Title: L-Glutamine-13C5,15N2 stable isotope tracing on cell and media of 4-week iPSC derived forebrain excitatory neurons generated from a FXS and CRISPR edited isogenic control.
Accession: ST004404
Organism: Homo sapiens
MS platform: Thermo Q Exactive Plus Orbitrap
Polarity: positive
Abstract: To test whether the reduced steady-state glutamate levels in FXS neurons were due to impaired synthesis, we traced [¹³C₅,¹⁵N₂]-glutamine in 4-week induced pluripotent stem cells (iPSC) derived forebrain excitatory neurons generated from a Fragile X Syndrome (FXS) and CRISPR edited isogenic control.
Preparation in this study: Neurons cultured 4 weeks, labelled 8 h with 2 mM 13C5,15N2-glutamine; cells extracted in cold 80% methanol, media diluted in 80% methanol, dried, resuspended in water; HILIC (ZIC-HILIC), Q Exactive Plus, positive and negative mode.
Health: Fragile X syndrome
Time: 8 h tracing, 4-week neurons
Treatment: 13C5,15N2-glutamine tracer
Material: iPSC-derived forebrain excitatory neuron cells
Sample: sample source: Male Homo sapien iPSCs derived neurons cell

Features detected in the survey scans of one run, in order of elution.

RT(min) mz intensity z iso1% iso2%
4.91 73.538 5.9e5 - - -
4.91 294.122 5.6e5 - - -
4.91 120.073 5.6e5 - - -
4.91 294.193 5.5e5 - - -
4.91 214.144 4.9e5 - - -
4.91 330.104 4.8e5 - - -
4.91 238.071 2.9e5 - - -
4.91 212.128 2.8e5 - - -
4.91 98.982 2.2e5 - - -
4.91 114.055 2.0e5 - - -
4.91 97.041 1.5e5 - - -
4.94 320.151 7.0e5 - - -
4.94 595.288 1.7e5 - - -
4.96 98.097 3.8e5 - - -
4.96 131.086 2.6e5 - - -
4.96 302.124 2.3e5 - - -
4.96 105.045 1.8e5 - - -
4.96 284.331 1.6e5 - - -
4.99 82.514 7.0e5 - - -
4.99 73.234 3.9e5 - - -
4.99 98.984 3.9e5 - - -
4.99 77.833 2.8e5 - - -
4.99 542.151 2.7e5 - - -
4.99 214.065 2.1e5 - - -
5.01 988.164 4.6e5 1 33 -
5.01 330.092 3.9e5 - - -
5.01 154.098 2.4e5 - - -
5.01 262.129 2.0e5 - - -
5.01 312.044 2.0e5 - - -
5.01 84.045 2.0e5 - - -
5.01 172.097 2.0e5 - - -
5.01 168.138 1.8e5 - - -
5.01 293.994 1.6e5 - - -
5.01 148.116 1.6e5 - - -
5.01 108.056 1.4e5 - - -
5.03 139.098 7.3e5 - - -
5.03 280.139 6.6e5 - - -
5.03 253.122 3.7e5 - - -
5.03 142.123 3.2e5 - - -
5.03 96.045 2.7e5 - - -
5.03 128.107 2.3e5 - - -
5.03 178.072 1.7e5 - - -
5.06 466.098 2.6e5 - - -
5.06 283.122 1.7e5 - - -
5.06 153.077 1.1e5 - - -
5.08 112.051 2.7e5 - - -
5.08 330.256 1.9e5 - - -
5.08 241.155 1.6e5 - - -
5.08 142.086 1.5e5 - - -
5.08 109.102 1.5e5 - - -
5.08 164.082 1.1e5 - - -
5.10 210.113 1.0e6 - - -
5.10 139.123 1.0e6 - - -
5.10 582.138 5.4e5 - - -
5.10 294.187 2.6e5 - - -
5.10 144.066 2.3e5 - - -
5.10 276.109 2.0e5 - - -
5.10 138.049 1.9e5 - - -
5.10 79.022 1.8e5 - - -
5.10 112.095 1.5e5 - - -
5.10 148.087 1.5e5 - - -
5.10 155.154 1.4e5 - - -
5.10 196.133 1.4e5 - - -
5.10 193.134 1.3e5 - - -
5.10 365.207 1.1e5 - - -
5.13 74.061 9.5e5 - - -
5.13 170.094 7.5e5 - - -
5.13 137.082 3.0e5 - - -
5.13 236.113 2.9e5 - - -
5.13 330.004 2.6e5 - - -
5.13 146.027 2.5e5 - - -
5.13 192.090 2.5e5 - - -
5.13 164.038 2.4e5 - - -
5.13 408.036 2.1e5 - - -
5.13 228.232 2.0e5 - - -
5.13 131.082 1.3e5 - - -
5.13 106.053 1.1e5 - - -
5.15 141.139 3.3e5 - - -
5.15 134.060 2.3e5 - - -
5.15 106.087 1.8e5 - - -
5.15 117.139 1.8e5 - - -
5.15 284.197 1.6e5 - - -
5.15 168.113 1.2e5 - - -
5.15 129.066 1.2e5 - - -
5.15 138.055 1.1e5 - - -
5.17 509.218 3.8e5 - - -
5.17 163.075 1.4e5 - - -
5.17 79.042 1.3e5 - - -
5.17 84.056 1.2e5 - - -
5.20 162.022 9.3e5 - - -
5.20 681.094 4.0e5 - - -
5.20 283.042 3.1e5 - - -
5.20 309.090 2.9e5 - - -
5.20 151.087 1.4e5 - - -
5.20 152.057 1.1e5 - - -
5.20 241.085 9.2e4 - - -
5.22 127.087 9.9e5 - - -
5.22 112.087 7.5e5 - - -
5.22 210.197 3.2e5 - - -
5.22 86.102 3.1e5 - - -
5.22 138.066 1.9e5 - - -
5.22 384.179 1.7e5 - - -
5.22 138.103 1.4e5 - - -
5.22 154.072 1.2e5 - - -
5.25 316.137 8.0e5 1 22 -
5.25 275.106 7.5e5 - - -
5.25 335.106 7.1e5 1 20 -
5.25 269.080 5.6e5 - - -
5.25 190.107 4.9e5 - - -
5.25 156.077 4.2e5 - - -
5.25 194.118 4.0e5 - - -
5.25 192.066 4.0e5 - - -
5.25 374.023 2.8e5 - - -
5.25 275.067 2.5e5 - - -
5.25 198.124 1.6e5 - - -
5.25 130.065 1.5e5 - - -
5.25 703.075 1.5e5 - - -
5.25 146.060 1.4e5 - - -
5.25 185.092 1.3e5 - - -
5.25 218.102 1.2e5 - - -
5.27 87.094 9.2e5 - - -
5.27 235.075 6.8e5 - - -
5.27 234.077 6.1e5 - - -
5.27 276.090 6.1e5 - - -
5.27 334.093 5.7e5 - - -
5.27 175.087 5.7e5 - - -
5.27 481.211 4.4e5 - - -
5.27 370.233 3.0e5 - - -
5.27 244.098 2.9e5 - - -
5.27 94.066 2.2e5 - - -
5.27 320.134 2.2e5 - - -
5.27 122.081 2.0e5 - - -
5.27 140.038 1.9e5 - - -
5.27 88.022 1.5e5 - - -
5.27 82.066 1.2e5 - - -
5.27 124.076 9.4e4 - - -
5.27 154.123 9.0e4 - - -
5.27 207.107 8.2e4 - - -
5.29 262.091 8.4e5 - - -
5.29 92.111 7.4e5 - - -
5.29 302.114 6.2e5 - - -
5.29 194.085 4.3e5 - - -
5.29 251.160 4.2e5 - - -
5.29 144.102 3.4e5 - - -
5.29 87.103 2.8e5 - - -
5.29 206.139 2.3e5 - - -
5.29 687.214 1.9e5 - - -
5.29 164.092 1.9e5 - - -
5.29 159.149 1.7e5 - - -
5.29 175.098 1.5e5 - - -
5.29 90.055 1.3e5 - - -
5.29 123.092 1.0e5 - - -
5.32 124.087 8.6e5 - - -
5.32 459.190 7.6e5 - - -
5.32 132.112 6.8e5 - - -
5.32 551.213 3.7e5 - - -
5.32 327.206 3.5e5 - - -
5.32 263.084 3.4e5 - - -
5.32 157.097 1.9e5 - - -
5.32 102.055 1.6e5 - - -
5.32 97.065 1.2e5 - - -
5.34 132.093 6.4e5 - - -
5.34 168.077 3.1e5 - - -
5.34 132.114 3.1e5 - - -
5.34 200.165 2.8e5 - - -
5.34 164.067 2.7e5 - - -
5.34 179.064 2.4e5 - - -
5.34 409.212 2.2e5 - - -
5.36 738.288 9.2e5 - - -
5.36 515.161 7.0e5 - - -
5.36 976.387 4.5e5 - - -
5.39 372.206 3.3e5 - - -
5.41 104.107 4.1e5 - - -
5.41 76.076 3.8e5 - - -
5.46 460.215 9.8e5 - - -
5.46 81.976 4.0e5 - - -
5.55 481.195 9.9e5 - - -
5.55 256.132 8.2e5 - - -
5.55 476.870 7.2e5 - - -
5.55 105.933 5.4e5 - - -
5.57 81.976 8.4e5 - - -
5.57 79.589 5.4e5 - - -
5.60 87.094 8.3e5 - - -
5.60 70.065 5.9e5 - - -
5.62 312.195 6.4e5 - - -
5.69 286.159 7.2e5 - - -
5.69 80.050 5.3e5 - - -
5.72 312.111 6.4e5 - - -
5.76 87.027 7.0e5 - - -
5.76 114.066 5.9e5 - - -
5.76 118.065 5.5e5 - - -
5.76 151.058 5.1e5 - - -
5.76 301.150 4.8e5 - - -
5.76 106.049 4.5e5 - - -
5.76 187.126 3.1e5 - - -
5.79 975.383 8.6e5 - - -
5.79 138.049 5.8e5 - - -
5.79 200.128 4.0e5 - - -
5.79 190.107 3.6e5 - - -
5.79 99.056 3.2e5 - - -
5.79 977.381 2.9e5 - - -
5.81 74.061 1.0e6 - - -
5.81 297.159 7.2e5 - - -
5.81 159.092 6.4e5 - - -
5.81 132.081 5.1e5 - - -
5.81 112.087 5.0e5 - - -
5.83 83.061 8.3e5 - - -
5.83 104.071 8.1e5 - - -
5.83 128.071 6.1e5 - - -
5.83 144.081 5.4e5 - - -
5.83 124.087 5.1e5 - - -
5.83 520.244 3.4e5 - - -
5.83 128.107 2.8e5 - - -
5.83 753.252 2.7e5 - - -
5.83 133.099 2.5e5 - - -
5.83 126.066 2.2e5 - - -
5.83 165.102 1.4e5 - - -
5.86 369.216 2.6e5 - - -
5.86 532.253 2.3e5 - - -
5.86 81.920 1.4e5 - - -
5.86 241.154 1.3e5 - - -
5.86 123.067 1.3e5 - - -
5.88 515.161 8.2e5 - - -
5.88 90.092 8.2e5 - - -
5.88 169.097 5.0e5 - - -
5.88 158.096 3.3e5 - - -
5.88 99.092 1.9e5 - - -
5.88 592.177 1.9e5 - - -
5.88 163.098 1.2e5 - - -
5.88 183.078 8.6e4 - - -
5.88 140.107 8.4e4 - - -
5.90 294.154 1.0e6 - - -
5.90 302.121 7.0e5 - - -
5.90 540.220 5.1e5 - - -
5.90 327.206 4.3e5 - - -
5.90 720.295 2.6e5 1 37 -
5.90 121.040 1.8e5 - - -
5.90 105.045 1.5e5 - - -
5.90 328.139 1.4e5 - - -
5.90 168.138 1.4e5 - - -
5.90 517.158 1.3e5 - - -
5.90 163.133 7.6e4 - - -
5.93 276.144 4.5e5 - - -
5.93 759.268 4.1e5 1 36 -
5.93 330.060 4.1e5 - - -
5.93 710.275 3.1e5 - - -
5.93 116.107 2.3e5 - - -
5.93 781.248 1.9e5 - - -
5.93 237.091 1.4e5 - - -
5.93 170.094 1.2e5 - - -
5.93 153.066 8.8e4 - - -
5.93 179.093 8.4e4 - - -
5.93 164.107 7.9e4 - - -
5.93 214.144 7.5e4 - - -
5.93 108.069 7.1e4 - - -
5.95 302.114 7.3e5 - - -
5.95 521.170 4.0e5 - - -
5.95 144.066 3.8e5 - - -
5.95 134.118 2.6e5 - - -
5.95 137.107 1.3e5 - - -
5.95 360.180 1.2e5 - - -
5.95 614.159 1.0e5 - - -
5.98 125.071 4.7e5 - - -
5.98 168.066 3.1e5 - - -
5.98 482.196 2.4e5 - - -
5.98 208.118 1.5e5 - - -
5.98 295.158 1.4e5 - - -
5.98 160.097 1.1e5 - - -
5.98 156.138 9.0e4 - - -
5.98 87.056 7.6e4 - - -
5.98 175.098 7.2e4 - - -
5.98 249.061 6.7e4 - - -
6.00 184.072 6.6e5 - - -
6.00 472.176 3.8e5 - - -
6.00 237.087 2.7e5 - - -
6.00 112.051 2.4e5 - - -
6.00 298.154 2.4e5 - - -
6.00 135.092 1.3e5 - - -
6.00 161.096 9.1e4 - - -
6.00 511.150 8.5e4 - - -
6.00 212.105 7.7e4 - - -
6.02 152.071 3.3e5 - - -
6.02 214.083 1.3e5 - - -
6.02 543.151 1.3e5 - - -
6.02 121.076 1.1e5 - - -
6.02 87.045 5.9e4 - - -
6.02 157.061 5.9e4 - - -
6.05 283.070 8.5e5 1 9 -
6.05 155.118 2.2e5 - - -
6.05 273.051 1.8e5 - - -
6.05 494.158 8.0e4 - - -
6.05 186.160 6.1e4 - - -
6.05 302.196 5.7e4 - - -
6.07 95.061 5.9e5 - - -
6.07 176.092 2.6e5 - - -
6.07 299.044 2.4e5 - - -
6.07 330.118 1.9e5 - - -
6.07 79.022 1.2e5 - - -
6.07 117.066 8.8e4 - - -
6.07 226.071 8.6e4 - - -
6.07 389.034 6.2e4 - - -
6.07 324.096 5.3e4 - - -
6.07 266.074 5.1e4 - - -
6.07 236.164 4.9e4 - - -
6.07 105.103 4.7e4 - - -
6.10 117.103 3.7e5 - - -
6.10 91.030 1.5e5 - - -
6.10 194.081 1.0e5 - - -
6.10 97.992 9.0e4 - - -
6.10 178.086 5.9e4 - - -
6.10 301.068 5.6e4 - - -
6.10 212.033 5.4e4 - - -
6.12 323.062 1.5e5 - - -
6.12 417.376 6.0e4 - - -
6.12 126.103 5.7e4 - - -
6.15 123.092 1.1e5 - - -
6.15 180.044 8.2e4 - - -
6.15 179.118 7.0e4 - - -
6.15 175.123 4.1e4 - - -
6.17 128.954 6.3e5 - - -
6.17 104.107 3.4e5 - - -
6.17 167.081 3.0e5 - - -
6.17 124.041 1.1e5 - - -
6.17 122.007 7.1e4 - - -
6.17 227.086 6.5e4 - - -
6.19 141.066 1.7e5 - - -
6.19 144.927 1.7e5 - - -
6.19 245.101 7.8e4 - - -
6.19 167.118 6.7e4 - - -
6.19 154.123 6.5e4 - - -
6.19 212.087 6.5e4 - - -
6.19 153.077 5.8e4 - - -
6.19 183.113 5.7e4 - - -
6.19 328.296 5.6e4 - - -
6.19 286.310 5.5e4 - - -
6.19 436.342 5.2e4 - - -
6.22 129.102 9.9e5 - - -
6.22 74.061 8.9e5 - - -
6.22 152.057 2.5e5 - - -
6.22 186.112 1.9e5 - - -
6.22 428.275 1.8e5 - - -
6.22 339.264 9.7e4 - - -
6.22 134.071 7.5e4 - - -
6.22 708.510 7.4e4 - - -
6.22 264.108 6.6e4 - - -
6.22 99.067 4.8e4 - - -
6.24 221.075 1.7e5 - - -
6.24 174.039 1.5e5 - - -
6.24 220.085 1.0e5 - - -
6.24 212.212 8.6e4 - - -
6.24 175.086 7.1e4 - - -
6.24 133.080 5.3e4 - - -
6.27 256.119 4.0e5 - - -
6.27 289.102 2.8e5 - - -
6.27 202.074 2.0e5 - - -
6.27 151.087 1.2e5 - - -
6.27 238.108 9.2e4 - - -
6.27 159.076 8.4e4 - - -
6.27 197.129 8.0e4 - - -
6.27 268.177 7.1e4 - - -
6.29 288.105 5.7e5 - - -
6.29 220.098 2.6e5 - - -
6.29 266.123 1.9e5 - - -
6.29 278.101 1.3e5 - - -
6.29 147.076 1.2e5 - - -
6.29 178.108 9.3e4 - - -
6.29 103.087 9.0e4 - - -
6.29 192.087 8.4e4 - - -
6.29 304.079 8.2e4 - - -
6.29 207.107 7.6e4 - - -
6.29 105.074 7.5e4 - - -
6.29 105.069 5.4e4 - - -
6.31 190.144 2.4e5 - - -
6.31 185.165 1.9e5 - - -
6.31 202.043 1.7e5 - - -
6.31 391.284 1.1e5 - - -
6.31 204.064 1.0e5 - - -
6.31 137.071 9.6e4 - - -
6.31 172.169 9.1e4 - - -
6.31 203.077 9.1e4 - - -
6.31 193.095 8.3e4 - - -
6.31 383.217 8.1e4 - - -
6.31 188.128 7.8e4 - - -
6.31 275.103 6.9e4 - - -
6.34 118.096 5.9e5 - - -
6.34 118.081 5.7e5 - - -
6.34 118.078 5.2e5 - - -
6.34 221.092 3.7e5 - - -
6.34 122.072 3.5e5 - - -
6.34 118.098 3.0e5 - - -
6.34 189.123 2.7e5 - - -
6.34 320.143 2.6e5 - - -
6.34 137.065 1.4e5 - - -
6.34 286.090 1.2e5 - - -
6.34 112.100 1.2e5 - - -
6.34 340.198 1.2e5 - - -
6.34 212.106 1.1e5 - - -
6.34 174.112 1.1e5 - - -
6.34 132.056 8.3e4 - - -
6.34 83.050 6.9e4 - - -
